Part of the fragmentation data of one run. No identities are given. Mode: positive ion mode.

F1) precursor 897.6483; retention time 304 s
(229.0742,30) (239.0946,28) (257.1054,34) (275.1146,12) (307.1558,59) (308.1614,19) (325.1663,69) (326.1724,15)
(343.1790,41) (479.2643,26) (480.2690,11) (507.2944,22) (611.3830,100) (612.3891,20)

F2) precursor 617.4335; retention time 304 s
(224.1609,16) (229.0769,24) (245.1169,12) (257.1127,10) (276.1929,12) (309.2020,13) (313.1760,17) (331.1874,100)
(332.1848,25) (333.2069,31) (334.2093,25) (336.2480,16) (350.1522,9) (379.1706,9)

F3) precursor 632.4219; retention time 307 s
(196.1656,34) (197.0865,25) (224.1589,39) (237.0705,100) (239.0878,20) (246.1456,21) (336.2447,21) (338.1464,20)
(348.1595,20) (348.1855,27) (350.1585,25) (352.1786,20) (364.1729,75) (491.2668,27)

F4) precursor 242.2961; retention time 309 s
(105.0728,71) (123.1160,60) (130.9620,68) (152.1179,100) (162.9723,96) (179.1199,63) (180.9840,63) (187.1157,61)
(191.1089,63) (201.1168,83) (203.1002,63) (211.1255,64) (231.0848,69) (232.1419,88)

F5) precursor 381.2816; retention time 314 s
(98.0397,70) (169.9312,71) (205.2357,76) (219.0438,71) (256.2215,80) (283.0410,84) (296.2708,77) (315.2882,73)
(325.2168,86) (336.1877,74) (343.1770,100) (358.1269,71) (379.1339,93) (379.2172,96)

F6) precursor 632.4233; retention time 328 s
(183.1565,13) (210.1538,19) (224.1599,39) (237.0721,100) (238.0730,11) (246.1443,16) (257.1911,11) (264.1544,11)
(350.1627,33) (351.1606,11) (364.1684,13) (377.2532,19) (477.2568,23) (514.2227,11)

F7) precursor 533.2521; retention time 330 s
(245.1543,4) (348.1694,5) (374.1878,6) (402.2192,19) (403.2180,7) (418.1936,4) (430.2258,4) (446.1838,5)
(455.2496,4) (471.2269,6) (487.2154,9) (489.2298,18) (490.2338,5) (531.2052,100)

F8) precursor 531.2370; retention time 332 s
(303.1495,17) (304.1535,10) (336.1517,10) (348.1700,13) (402.2169,57) (403.2224,14) (404.1425,25) (405.1509,14)
(414.2160,12) (429.2285,43) (430.2336,15) (487.2178,100) (488.2185,36) (489.2154,19)

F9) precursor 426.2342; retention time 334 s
(181.0076,14) (198.9827,9) (267.2066,11) (272.0629,9) (274.0887,62) (275.0938,14) (279.9387,11) (283.0936,100)
(283.1915,9) (284.0923,26) (339.1832,13) (367.2233,24) (368.2207,18) (407.2122,18)

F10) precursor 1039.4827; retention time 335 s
(531.2062,100) (532.2083,33) (533.2086,15) (534.2075,6)

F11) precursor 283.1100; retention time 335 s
(125.0891,17) (147.1150,23) (155.1058,18) (185.1361,16) (203.0177,20) (229.1071,15) (234.0895,16) (249.1633,19)
(265.2181,54) (274.0868,100) (274.2044,16) (275.0923,36) (276.0829,25) (277.0825,18)

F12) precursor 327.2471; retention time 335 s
(123.1172,40) (140.0517,39) (153.0815,41) (159.1263,42) (165.8669,49) (171.1137,53) (267.1417,40) (274.0797,77)
(275.0884,39) (276.1060,39) (283.0954,100) (293.0935,42) (306.1877,45) (325.2553,86)

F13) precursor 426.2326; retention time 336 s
(209.0713,9) (211.0356,9) (229.0679,16) (248.0556,13) (272.0730,10) (274.0852,58) (274.1763,9) (276.0862,9)
(283.0932,100) (284.0955,30) (285.0880,10) (321.1273,11) (368.2305,18) (387.6879,9)

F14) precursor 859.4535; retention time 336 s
(198.0714,21) (285.0605,18) (321.1312,17) (357.1490,28) (503.1872,26) (522.2059,20) (531.2095,100) (532.2101,45)
(533.1999,22) (547.1745,49) (548.1640,18) (565.1854,60) (566.1891,24) (759.3087,39)

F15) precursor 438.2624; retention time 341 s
(173.1267,52) (207.0935,83) (213.1315,58) (241.0284,57) (268.1938,65) (274.0862,54) (307.1536,54) (323.2273,100)
(324.2199,81) (332.8574,54) (333.1688,83) (351.1635,59) (361.2451,54) (399.2038,64)

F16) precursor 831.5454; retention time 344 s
(45.0336,7) (213.1285,7) (355.1505,7) (367.2228,76) (368.2250,21) (369.2351,8) (424.2361,7) (426.2254,9)
(427.2458,100) (428.2488,41) (429.2219,7) (429.2701,13) (532.2128,11) (748.0609,7)

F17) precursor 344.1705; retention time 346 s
(123.1077,7) (151.1089,6) (155.0826,7) (159.1187,7) (174.1365,7) (270.1885,7) (272.2008,19) (281.1122,7)
(285.2166,9) (308.1740,100) (309.1807,13) (310.1698,46) (326.2214,7) (327.2067,7)

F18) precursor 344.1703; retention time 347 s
(135.0842,3) (157.1034,3) (214.1549,3) (222.1384,5) (233.1248,3) (271.1742,3) (272.1985,11) (283.0941,4)
(285.0431,3) (292.0343,3) (308.1723,100) (309.1751,15) (310.1712,23) (311.1760,6)

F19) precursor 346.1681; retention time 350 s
(142.1297,5) (184.0707,6) (191.0757,5) (257.2197,5) (260.0810,5) (272.1991,10) (273.1977,5) (285.2251,8)
(308.1745,100) (309.1749,26) (310.1709,39) (311.1828,14) (343.2240,6) (344.2293,7)

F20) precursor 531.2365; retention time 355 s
(304.1539,5) (400.2027,9) (401.2052,4) (402.1282,4) (402.2174,8) (403.2216,4) (404.1446,12) (427.2151,4)
(429.2311,11) (485.2017,10) (487.2141,25) (488.2140,10) (489.2177,5) (529.1901,100)

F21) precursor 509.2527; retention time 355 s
(140.0551,13) (166.0322,76) (167.0298,14) (183.0601,14) (184.0404,58) (185.0420,16) (197.1703,19) (314.0586,23)
(367.0930,12) (392.8420,10) (447.2116,13) (489.1933,23) (490.2125,15) (507.2067,100)

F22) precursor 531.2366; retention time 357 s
(204.1415,10) (245.1615,17) (386.1363,10) (386.1926,11) (400.2086,11) (402.2147,24) (404.1438,17) (414.2198,13)
(429.2307,34) (430.2362,13) (487.2167,46) (488.2224,18) (489.2164,12) (529.1891,100)

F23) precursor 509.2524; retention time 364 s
(155.1348,47) (166.0312,82) (167.0637,48) (184.0449,96) (280.0771,52) (309.6665,43) (317.2210,44) (318.6796,54)
(367.1054,44) (371.2182,43) (380.0339,49) (421.1127,44) (507.2040,100) (507.3232,98)

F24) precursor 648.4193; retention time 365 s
(139.1113,7) (149.0937,11) (222.1538,8) (224.1666,8) (236.1282,7) (263.1519,11) (285.1376,7) (324.1388,7)
(332.1895,6) (333.1841,7) (337.2348,100) (338.2410,15) (434.2795,8) (535.2990,10)

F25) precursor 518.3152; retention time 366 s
(274.1115,11) (301.2070,17) (303.1548,12) (315.1467,18) (316.1671,25) (357.2008,13) (361.1935,12) (426.2375,49)
(427.2469,15) (443.2461,11) (484.2355,12) (486.2595,100) (487.2615,60) (488.2703,13)

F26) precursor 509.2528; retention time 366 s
(97.0975,25) (166.0290,34) (184.0407,39) (212.0458,45) (219.0938,35) (257.1053,26) (270.0707,27) (315.2633,25)
(335.1921,26) (347.2095,25) (410.1651,27) (507.2087,27) (507.3238,100) (507.4050,33)

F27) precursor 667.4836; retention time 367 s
(209.0804,26) (239.0942,62) (239.1286,20) (257.1067,69) (267.1259,21) (275.1175,51) (285.1339,22) (335.1867,51)
(352.2348,20) (353.1967,100) (354.2033,40) (357.1731,25) (371.2083,44) (439.2375,21)

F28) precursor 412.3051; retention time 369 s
(185.0805,87) (198.0876,70) (199.0940,27) (235.1287,42) (240.1351,24) (254.1495,40) (297.2051,83) (312.1887,26)
(315.2130,22) (326.2057,33) (329.1968,30) (330.1939,20) (337.2330,100) (394.2715,39)

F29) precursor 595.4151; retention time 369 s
(122.1045,65) (174.0317,61) (199.0925,62) (211.1475,68) (257.1060,70) (260.3159,80) (321.2465,72) (333.9513,78)
(337.2436,65) (353.1943,100) (360.1747,68) (390.0236,64) (437.2086,80) (552.7578,72)

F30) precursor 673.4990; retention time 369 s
(122.0935,10) (191.0654,20) (192.0759,17) (257.1104,45) (258.1183,14) (319.2196,15) (337.2342,28) (338.2321,11)
(341.2041,18) (355.1918,12) (359.2170,100) (360.2165,42) (361.2276,13) (394.1974,24)

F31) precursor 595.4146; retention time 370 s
(214.1086,80) (224.1662,54) (239.1070,51) (244.0906,51) (257.0920,48) (267.0409,49) (275.1259,49) (276.1193,57)
(278.1835,46) (290.0993,51) (331.1852,48) (448.4995,53) (534.4745,49) (593.4713,100)

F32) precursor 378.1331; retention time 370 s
(247.1724,7) (275.1960,9) (279.2372,8) (306.1572,50) (307.1581,17) (308.1522,19) (335.1838,8) (337.2721,7)
(342.1345,100) (343.1348,30) (344.1326,60) (345.1323,8) (353.1978,8) (376.2455,9)

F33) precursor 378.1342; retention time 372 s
(213.0788,12) (262.2119,15) (263.2215,19) (292.2266,12) (301.1379,14) (306.1574,14) (307.1656,20) (331.1452,15)
(337.2285,16) (337.2887,15) (342.1336,100) (343.1378,15) (344.1315,44) (360.2853,17)

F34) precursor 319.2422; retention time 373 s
(154.0732,52) (159.1114,45) (159.1315,50) (165.1246,52) (170.1053,50) (184.1411,49) (201.1219,54) (203.1428,45)
(245.1493,47) (255.2084,67) (273.2301,46) (275.2063,59) (279.0708,48) (301.2150,100)

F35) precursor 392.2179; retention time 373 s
(97.0707,55) (105.0704,100) (185.1336,66) (187.1484,53) (205.0535,95) (249.1354,56) (261.0840,54) (285.1522,60)
(286.2096,54) (335.1912,75) (351.1615,88) (351.6971,63) (357.2927,77) (367.1208,60)

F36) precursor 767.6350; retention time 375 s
(164.1056,5) (185.0792,11) (198.0924,6) (227.1232,5) (229.0800,6) (292.2305,8) (304.2283,5) (338.2085,35)
(339.2100,12) (378.2966,25) (379.2991,9) (412.2812,100) (413.2892,9) (414.2880,10)

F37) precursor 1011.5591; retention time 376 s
(431.1725,2) (517.2437,100) (518.2463,27) (519.2438,10) (520.2411,3) (695.4398,4)

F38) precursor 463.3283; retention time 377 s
(134.0948,23) (143.0208,27) (171.0209,21) (178.9987,22) (180.9997,25) (186.0823,26) (208.9911,24) (219.0940,100)
(220.0957,31) (221.0959,27) (242.9727,26) (243.9722,34) (244.9702,81) (461.0686,35)

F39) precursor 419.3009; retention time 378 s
(104.0306,91) (128.0625,72) (172.1225,82) (216.9249,71) (232.1413,69) (235.1226,72) (247.0833,76) (250.2206,88)
(253.1625,82) (319.2248,79) (366.0795,78) (385.2030,100) (407.1954,84) (415.8678,74)

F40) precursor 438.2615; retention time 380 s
(207.1014,26) (208.0992,32) (211.0618,31) (229.0721,66) (263.1549,28) (335.1942,49) (337.2379,100) (338.2342,26)
(353.2007,63) (359.2094,32) (360.2520,28) (361.2514,28) (371.2062,32) (393.1995,33)

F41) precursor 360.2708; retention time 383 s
(145.0990,26) (191.0652,30) (193.0827,29) (217.0817,30) (229.0792,100) (234.1462,34) (239.9816,20) (282.1876,25)
(287.1318,22) (299.3618,20) (319.2300,29) (341.2060,44) (358.1323,25) (358.3692,28)

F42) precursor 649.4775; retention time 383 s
(82.0875,5) (177.1212,5) (207.0980,42) (208.0979,10) (229.0735,5) (235.1245,8) (310.1776,7) (331.2284,6)
(335.1866,9) (337.2354,100) (338.2397,22) (355.2549,5) (360.2582,8) (410.7133,5)

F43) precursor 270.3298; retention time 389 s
(121.0970,81) (123.0806,91) (135.1215,89) (144.9794,89) (173.8662,70) (179.0107,85) (179.1758,76) (191.1831,98)
(227.0363,81) (229.0681,89) (239.0948,92) (251.1056,91) (254.2598,100) (255.0697,98)

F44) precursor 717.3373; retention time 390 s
(265.1487,44) (301.1690,38) (378.2904,70) (391.2230,27) (395.2749,25) (489.2283,27) (491.3295,100) (494.4720,29)
(515.2881,29) (535.2615,28) (595.2977,38) (623.2816,31) (657.2759,73) (658.2742,37)

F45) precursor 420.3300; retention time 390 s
(107.0836,63) (232.1690,59) (265.1404,78) (266.1436,62) (283.1554,88) (290.1876,63) (300.1985,70) (301.1673,88)
(337.2798,85) (343.1682,66) (377.2123,100) (381.2234,66) (396.1315,73) (399.3108,60)

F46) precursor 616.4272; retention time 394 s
(142.0086,24) (224.1617,39) (248.1211,36) (249.1344,32) (262.1329,35) (301.0412,24) (362.1943,100) (363.2021,40)
(376.2094,41) (386.2532,26) (443.0869,24) (489.2969,41) (571.1944,25) (614.1699,25)

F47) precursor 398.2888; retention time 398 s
(119.0851,66) (120.9592,68) (258.1018,68) (284.0939,72) (315.1686,72) (318.2217,64) (348.1752,64) (356.1904,80)
(380.3175,64) (381.3129,64) (383.1717,71) (383.2068,68) (395.2690,100) (396.2826,80)

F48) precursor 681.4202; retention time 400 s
(100.1119,7) (215.0882,12) (251.1250,17) (252.1292,11) (269.9629,8) (279.1539,25) (353.3221,8) (425.2133,100)
(426.2119,33) (427.2014,16) (506.2112,8) (507.2934,39) (508.2928,10) (550.1490,9)

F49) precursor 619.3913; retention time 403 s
(197.0785,42) (210.1507,35) (224.1631,77) (248.1284,54) (350.1386,41) (362.1947,80) (365.1580,98) (366.1644,45)
(376.2113,59) (377.2144,38) (379.1689,99) (380.1718,47) (616.3928,100) (617.4028,59)

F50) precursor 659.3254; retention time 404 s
(107.9628,46) (187.1430,47) (226.9479,89) (349.1648,44) (361.0485,41) (364.2815,43) (389.2135,44) (437.2253,41)
(476.2113,41) (486.3087,100) (536.2636,54) (537.2869,48) (566.2845,45) (632.2847,59)

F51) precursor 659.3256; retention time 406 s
(115.0785,34) (158.9733,30) (165.0939,24) (257.2007,24) (327.2313,28) (374.2661,30) (393.2216,27) (435.1468,26)
(466.7858,26) (485.3086,50) (486.3128,28) (509.2532,28) (537.2827,62) (565.2742,100)

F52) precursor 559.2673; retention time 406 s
(213.0355,36) (220.9392,33) (298.0346,33) (303.1518,41) (420.0720,38) (430.2466,50) (432.1779,53) (433.1770,37)
(457.2558,68) (477.1671,34) (515.2526,100) (516.2577,45) (516.5814,34) (533.8817,40)

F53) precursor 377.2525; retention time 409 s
(105.0687,65) (154.0485,58) (164.1491,64) (184.1357,65) (211.0706,61) (226.9585,83) (227.0514,58) (248.1581,100)
(272.7500,69) (275.1448,75) (278.1904,61) (292.0725,61) (306.1429,68) (375.2608,69)

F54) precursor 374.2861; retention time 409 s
(93.0714,73) (143.0520,68) (144.8429,73) (220.9481,75) (259.1451,72) (277.1751,66) (277.2153,66) (318.1612,65)
(329.0881,80) (337.2253,77) (354.3596,100) (372.1564,75) (372.1970,69) (372.2862,83)

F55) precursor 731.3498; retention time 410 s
(349.1758,25) (377.2348,31) (387.2184,23) (473.2367,24) (475.1019,29) (533.3486,25) (537.2871,29) (544.0980,25)
(609.3056,33) (654.0500,26) (657.2706,100) (658.2772,43) (674.9923,29) (704.2737,29)

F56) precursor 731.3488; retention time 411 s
(159.0612,24) (205.0820,24) (226.9519,38) (312.1899,23) (493.6540,26) (535.2772,29) (556.2037,23) (563.2549,23)
(564.2671,38) (583.2435,24) (609.3175,30) (657.2722,100) (658.2776,28) (659.3184,31)

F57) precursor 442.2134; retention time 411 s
(129.0671,5) (158.8329,6) (227.2194,6) (296.2643,5) (297.2385,5) (329.2470,6) (373.0130,6) (406.2105,100)
(407.2188,23) (408.2076,23) (409.2013,6) (423.2230,6) (423.3376,6) (439.6548,6)

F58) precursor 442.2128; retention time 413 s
(107.9671,3) (187.1459,3) (206.0839,3) (245.9917,3) (249.0697,3) (260.2616,3) (363.2760,3) (367.2280,3)
(370.2355,5) (403.2293,4) (406.2136,100) (407.2158,29) (408.2082,38) (409.2130,13)

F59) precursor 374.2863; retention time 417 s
(91.0586,59) (95.0847,52) (108.0207,69) (133.0703,52) (206.1120,56) (208.7866,57) (265.1223,68) (271.8203,62)
(313.1434,54) (313.2561,54) (331.1527,57) (331.2143,54) (368.0745,55) (372.2953,100)

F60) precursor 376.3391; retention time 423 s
(183.2079,7) (193.8758,7) (219.1120,8) (244.8752,7) (246.0914,8) (253.8858,7) (254.8221,7) (263.1345,7)
(275.2407,7) (293.2405,8) (307.1537,8) (310.1433,8) (367.1820,9) (374.2675,100)

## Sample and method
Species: Cyanobacteria
Mass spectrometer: maXis
Preparation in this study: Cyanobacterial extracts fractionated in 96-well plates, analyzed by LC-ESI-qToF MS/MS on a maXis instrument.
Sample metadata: method: LC-ESI-qToF MS/MS, maXis
Project: Cyanobacteria
MassIVE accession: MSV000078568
